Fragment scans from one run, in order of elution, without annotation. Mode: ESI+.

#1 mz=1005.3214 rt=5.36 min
>40%: 89.0643 / 133.0923 / 177.1204 | 10-40%: 87.0486 / 102.0726 / 124.0866 / 146.1007 / 155.1065 / 175.1047 / 221.1487 | <10%: 73.0323 / 80.0589 / 113.0652 / 117.0966 / 131.0764 / 134.0958 / 159.1090 / 168.1150 / 178.1239 / 199.1348 / 265.1768

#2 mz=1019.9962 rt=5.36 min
>40%: 89.0643 / 133.0923 / 177.1205 | 10-40%: 87.0486 / 102.0726 / 124.0867 / 146.1008 / 155.1064 / 175.1048 / 221.1490 | <10%: 80.0588 / 113.0653 / 117.0965 / 131.0766 / 134.0958 / 159.1091 / 168.1150 / 178.1240 / 190.1293 / 199.1345 / 219.1329 / 265.1772

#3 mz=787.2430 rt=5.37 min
>40%: 89.0620 / 133.0887 / 177.1158 | 10-40%: 73.0306 / 80.0567 / 87.0463 / 102.0700 / 124.0834 / 146.0969 / 155.1022 | <10%: 113.0622 / 117.0935 / 131.0730 / 134.0920 / 168.1104 / 175.1001 / 199.1295 / 221.1430

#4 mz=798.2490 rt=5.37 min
>40%: 89.0620 / 133.0888 / 177.1159 | 10-40%: 87.0463 / 102.0699 / 124.0833 / 146.0970 / 155.1023 | <10%: 73.0306 / 80.0567 / 113.0623 / 117.0935 / 131.0731 / 134.0922 / 168.1105 / 175.1001 / 178.1191 / 199.1295 / 221.1429

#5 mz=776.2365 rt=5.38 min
>40%: 89.0620 / 133.0888 / 177.1158 | 10-40%: 80.0568 / 87.0463 / 102.0699 / 124.0833 / 146.0970 / 155.1023 | <10%: 73.0305 / 113.0619 / 117.0934 / 131.0733 / 134.0920 / 168.1107 / 175.1003 / 199.1296 / 221.1431

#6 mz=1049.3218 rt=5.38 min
>40%: 89.0620 / 133.0889 / 177.1158 | 10-40%: 87.0463 / 102.0699 / 124.0834 / 146.0969 / 155.1023 / 175.1002 / 221.1430 | <10%: 73.0308 / 80.0565 / 113.0623 / 117.0935 / 131.0734 / 134.0923 / 159.1051 / 168.1104 / 178.1194 / 190.1241 / 199.1293 / 219.1270 / 265.1699

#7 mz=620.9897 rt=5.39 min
>40%: 89.0620 / 102.0700 / 124.0834 / 133.0887 | 10-40%: 73.0305 / 80.0565 / 87.0463 / 146.0969 / 155.1023 / 177.1160 | <10%: 111.0753 / 117.0938 / 131.0729 / 134.0923 / 175.1000 / 221.1430

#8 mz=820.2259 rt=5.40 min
>40%: 89.0580 / 133.0828 / 177.1077 | 10-40%: 87.0424 / 102.0653 / 124.0777 / 146.0902 / 155.0952 | <10%: 73.0273 / 80.0531 / 113.0571 / 117.0883 / 131.0672 / 134.0861 / 168.1028 / 175.0920 / 199.1202 / 221.1328

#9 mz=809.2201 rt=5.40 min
>40%: 89.0579 / 133.0827 / 177.1077 | 10-40%: 80.0530 / 87.0423 / 102.0653 / 124.0777 / 146.0902 / 155.0951 | <10%: 73.0271 / 113.0571 / 117.0882 / 131.0672 / 134.0861 / 168.1029 / 175.0922 / 199.1201 / 221.1329

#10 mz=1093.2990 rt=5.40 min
>40%: 89.0579 / 133.0826 / 177.1077 | 10-40%: 87.0423 / 102.0653 / 124.0777 / 131.0671 / 146.0901 / 155.0952 / 175.0921 / 221.1330 | <10%: 113.0571 / 117.0883 / 134.0859 / 159.0975 / 168.1027 / 178.1112 / 190.1153 / 199.1204 / 219.1172 / 265.1579

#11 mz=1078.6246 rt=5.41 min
>40%: 89.0579 / 133.0826 / 177.1076 | 10-40%: 87.0422 / 102.0650 / 124.0777 / 131.0671 / 146.0901 / 155.0951 / 175.0925 / 221.1325 | <10%: 80.0532 / 113.0570 / 117.0880 / 134.0859 / 159.0978 / 168.1026 / 190.1154 / 199.1202 / 219.1170 / 265.1574

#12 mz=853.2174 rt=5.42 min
>40%: 89.0551 / 133.0785 / 177.1022 | 10-40%: 87.0395 / 102.0620 / 124.0738 / 146.0855 / 155.0903 / 221.1258 | <10%: 73.0249 / 80.0505 / 113.0534 / 117.0845 / 131.0629 / 134.0818 / 168.0975 / 175.0867 / 178.1056 / 199.1143

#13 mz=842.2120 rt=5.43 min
>40%: 89.0552 / 133.0785 / 177.1023 | 10-40%: 87.0396 / 102.0622 / 124.0738 / 146.0855 / 155.0905 / 221.1258 | <10%: 73.0249 / 80.0505 / 113.0537 / 117.0846 / 131.0630 / 134.0819 / 168.0977 / 175.0866 / 199.1140

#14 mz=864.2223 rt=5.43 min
>40%: 89.0551 / 133.0785 / 177.1021 | 10-40%: 87.0396 / 102.0621 / 124.0737 / 146.0858 / 155.0903 / 221.1257 | <10%: 73.0249 / 80.0506 / 113.0535 / 117.0845 / 131.0630 / 134.0818 / 168.0974 / 175.0867 / 178.1055 / 199.1140

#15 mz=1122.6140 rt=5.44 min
>40%: 89.0550 / 133.0785 / 177.1021 | 10-40%: 87.0395 / 102.0621 / 124.0737 / 131.0630 / 146.0857 / 155.0905 / 175.0866 / 221.1258 | <10%: 113.0534 / 117.0847 / 134.0816 / 159.0924 / 168.0976 / 178.1057 / 190.1094 / 199.1143 / 219.1100 / 265.1495

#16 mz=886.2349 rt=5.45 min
>40%: 89.0551 / 133.0785 / 177.1022 | 10-40%: 87.0396 / 102.0621 / 124.0737 / 146.0857 / 155.0904 / 221.1257 | <10%: 73.0250 / 80.0506 / 113.0537 / 117.0846 / 131.0629 / 134.0820 / 168.0975 / 175.0865 / 199.1139

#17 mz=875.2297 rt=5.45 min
>40%: 89.0551 / 133.0785 / 177.1021 | 10-40%: 87.0396 / 102.0621 / 124.0737 / 146.0856 / 155.0904 / 221.1258 | <10%: 73.0248 / 80.0505 / 113.0534 / 117.0846 / 131.0631 / 134.0818 / 159.0927 / 168.0975 / 175.0866 / 178.1055 / 199.1143

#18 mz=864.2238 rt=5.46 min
>40%: 89.0550 / 133.0784 / 177.1021 | 10-40%: 87.0395 / 102.0621 / 124.0737 / 146.0856 / 155.0900 / 221.1256 | <10%: 73.0251 / 80.0505 / 113.0534 / 117.0844 / 131.0631 / 134.0819 / 159.0923 / 168.0974 / 175.0864 / 178.1055 / 199.1138

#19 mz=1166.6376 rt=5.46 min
>40%: 89.0551 / 133.0784 / 177.1020 | 10-40%: 87.0396 / 102.0622 / 124.0736 / 131.0629 / 146.0856 / 155.0902 / 175.0865 / 221.1258 | <10%: 113.0535 / 117.0845 / 134.0818 / 159.0928 / 161.1079 / 168.0975 / 178.1054 / 190.1094 / 199.1141 / 219.1102 / 265.1494

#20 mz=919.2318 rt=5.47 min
>40%: 89.0531 / 133.0754 / 177.0980 | 10-40%: 87.0376 / 102.0597 / 124.0708 / 146.0821 / 155.0868 / 221.1207 | <10%: 73.0232 / 80.0487 / 113.0507 / 117.0819 / 131.0599 / 134.0788 / 168.0935 / 175.0825 / 190.1047 / 199.1093 / 265.1433

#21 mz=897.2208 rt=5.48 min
>40%: 89.0530 / 133.0754 / 177.0982 | 10-40%: 87.0375 / 102.0598 / 124.0709 / 146.0822 / 155.0869 / 168.0936 / 221.1209 | <10%: 73.0234 / 80.0485 / 113.0508 / 117.0817 / 131.0597 / 134.0787 / 159.0887 / 175.0824 / 199.1094 / 265.1431

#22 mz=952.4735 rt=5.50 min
>40%: 89.0506 / 133.0717 / 177.0933 | 10-40%: 87.0353 / 102.0570 / 124.0675 / 146.0782 / 155.0827 / 168.0889 / 221.1146 | <10%: 73.0212 / 80.0466 / 113.0478 / 117.0788 / 131.0562 / 134.0750 / 159.0846 / 175.0777 / 178.0963 / 190.0997 / 199.1040 / 265.1361

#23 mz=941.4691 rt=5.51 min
>40%: 89.0506 / 133.0718 / 177.0933 | 10-40%: 87.0352 / 102.0570 / 124.0675 / 146.0783 / 155.0825 / 221.1147 | <10%: 73.0211 / 80.0464 / 113.0479 / 117.0785 / 131.0562 / 134.0751 / 168.0890 / 175.0778 / 190.0998 / 199.1042 / 265.1360

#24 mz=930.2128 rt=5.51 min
>40%: 89.0505 / 133.0718 / 177.0932 | 10-40%: 87.0352 / 102.0569 / 124.0675 / 146.0782 / 155.0824 / 221.1147 | <10%: 73.0211 / 80.0462 / 113.0476 / 117.0786 / 131.0564 / 134.0750 / 159.0846 / 168.0889 / 175.0778 / 199.1038 / 265.1365

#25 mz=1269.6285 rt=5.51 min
>40%: 89.0506 / 133.0717 / 177.0932 | 10-40%: 87.0351 / 117.0787 / 124.0676 / 131.0564 / 146.0782 / 175.0778 / 221.1147 | <10%: 102.0570 / 113.0477 / 134.0752 / 155.0825 / 159.0847 / 161.1000 / 168.0892 / 178.0968 / 190.0996 / 199.1040 / 219.0991 / 265.1361 / 309.1577

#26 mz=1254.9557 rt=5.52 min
>40%: 89.0506 / 133.0718 / 177.0932 | 10-40%: 87.0352 / 102.0568 / 124.0675 / 131.0562 / 146.0782 / 175.0774 / 221.1147 | <10%: 113.0478 / 117.0786 / 134.0754 / 155.0824 / 159.0843 / 161.0997 / 168.0889 / 178.0966 / 199.1037 / 219.0993 / 265.1362 / 309.1581

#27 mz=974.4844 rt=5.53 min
>40%: 89.0506 / 133.0718 / 177.0932 | 10-40%: 87.0353 / 102.0569 / 124.0675 / 146.0784 / 155.0825 / 221.1149 | <10%: 73.0212 / 80.0464 / 113.0480 / 117.0787 / 131.0563 / 134.0748 / 159.0844 / 168.0891 / 175.0777 / 178.0968 / 190.0999 / 199.1041 / 265.1364

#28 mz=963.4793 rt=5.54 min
>40%: 89.0506 / 133.0718 / 177.0930 | 10-40%: 87.0351 / 102.0570 / 124.0675 / 146.0782 / 155.0826 / 221.1145 | <10%: 73.0212 / 80.0465 / 113.0478 / 117.0785 / 131.0564 / 134.0753 / 159.0845 / 168.0891 / 175.0779 / 178.0964 / 190.1001 / 199.1038 / 265.1360

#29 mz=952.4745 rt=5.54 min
>40%: 89.0507 / 133.0719 / 177.0932 | 10-40%: 87.0351 / 102.0569 / 124.0676 / 146.0782 / 155.0825 / 168.0889 / 221.1143 | <10%: 73.0212 / 80.0465 / 113.0476 / 117.0786 / 131.0562 / 134.0752 / 159.0845 / 175.0780 / 178.0959 / 190.0995 / 199.1038 / 265.1364

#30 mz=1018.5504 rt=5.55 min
>40%: 89.0545 / 133.0776 / 177.1010 | 10-40%: 87.0390 / 102.0613 / 124.0729 / 146.0845 / 155.0893 / 221.1241 | <10%: 73.0244 / 80.0498 / 113.0526 / 117.0837 / 131.0620 / 134.0811 / 144.0680 / 159.0912 / 166.0797 / 168.0963 / 175.0854 / 190.1081 / 199.1125 / 219.1082 / 265.1476

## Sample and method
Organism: Homo sapiens
MS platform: maXis
Material: feces (swab extract)
Method: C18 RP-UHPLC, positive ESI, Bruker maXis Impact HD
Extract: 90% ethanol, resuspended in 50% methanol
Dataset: feeding study
